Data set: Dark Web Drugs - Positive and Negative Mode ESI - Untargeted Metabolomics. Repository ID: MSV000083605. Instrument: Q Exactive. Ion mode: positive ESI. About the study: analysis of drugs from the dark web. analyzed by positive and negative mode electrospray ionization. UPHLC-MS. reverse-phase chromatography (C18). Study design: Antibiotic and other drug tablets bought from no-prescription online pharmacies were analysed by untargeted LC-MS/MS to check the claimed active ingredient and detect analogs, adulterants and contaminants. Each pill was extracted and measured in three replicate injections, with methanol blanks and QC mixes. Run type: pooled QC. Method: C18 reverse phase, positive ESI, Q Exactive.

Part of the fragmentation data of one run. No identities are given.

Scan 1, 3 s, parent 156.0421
strong: [156.042]
medium: [74.097]
weak: [72.937,73.938,90.948,113.964,114.965,130.063,132.958,132.976]

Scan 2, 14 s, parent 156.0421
strong: [156.042]
medium: [74.097]
weak: [72.937,113.964,114.966,115.964,130.063,131.974,132.958,132.976]

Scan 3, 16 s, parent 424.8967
strong: [90.977,220.935]
medium: [288.922]
weak: [360.852]

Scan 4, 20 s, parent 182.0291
strong: [159.013]
medium: [130.982]
weak: [80.082,80.945,116.966,131.952,141.002,144.997,156.997,176.980]

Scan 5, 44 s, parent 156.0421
strong: [156.042]
weak: [72.937,73.938,74.097,113.964,114.966,130.063,131.974,132.959,132.976]

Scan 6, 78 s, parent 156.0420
strong: [156.042]
medium: [74.097]
weak: [72.937,73.938,113.963,114.966,130.062,131.974,132.959,132.975]

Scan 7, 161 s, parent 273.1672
strong: [273.167]
medium: [232.928]
weak: [88.075,176.936,250.938,256.227]

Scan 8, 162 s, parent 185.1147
strong: [84.960]
medium: [102.970,143.997,162.007,185.115]
weak: [116.001,120.965,120.981,125.986,134.012]

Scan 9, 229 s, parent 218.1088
strong: [218.109]
medium: [203.085]
weak: [60.070,108.996]

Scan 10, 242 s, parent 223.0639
strong: [223.063]
medium: [199.996]
weak: [148.811,217.993]

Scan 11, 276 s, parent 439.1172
strong: [398.091]
medium: [316.085,416.101]
weak: [298.075,328.085,334.096,346.097,360.075,370.061,388.070]

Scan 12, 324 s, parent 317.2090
strong: [317.209]
medium: [87.044,256.263]
weak: [102.091,257.270,270.902]

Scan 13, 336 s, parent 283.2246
strong: [283.224]
medium: [89.060]
weak: [133.907,215.882,242.284]

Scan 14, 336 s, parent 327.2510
strong: [95.016]
medium: [77.005]
weak: [60.033,68.031,69.886,89.060,196.782,207.108,287.913]

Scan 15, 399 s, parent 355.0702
strong: [91.057,285.009]
medium: [73.047,79.021,93.037,95.016,131.089,308.900,355.070]
weak: [117.073]

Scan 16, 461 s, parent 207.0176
strong: [115.964]
medium: [133.974]
weak: [116.972,124.087,148.087,156.990,165.114,165.990,166.097,184.001]

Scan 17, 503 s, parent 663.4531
strong: [439.203,495.265,551.329]
medium: [57.070,327.077,383.140,607.392]
weak: [91.904,308.016,312.770]

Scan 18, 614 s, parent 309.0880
strong: [268.061]
weak: [90.977,121.966,159.969,210.008,227.035,228.019,229.014,251.035,309.088]

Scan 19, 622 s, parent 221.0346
strong: [198.018]
weak: [84.960,102.970,113.963,128.172,154.029,156.969,192.910,210.920,221.033]
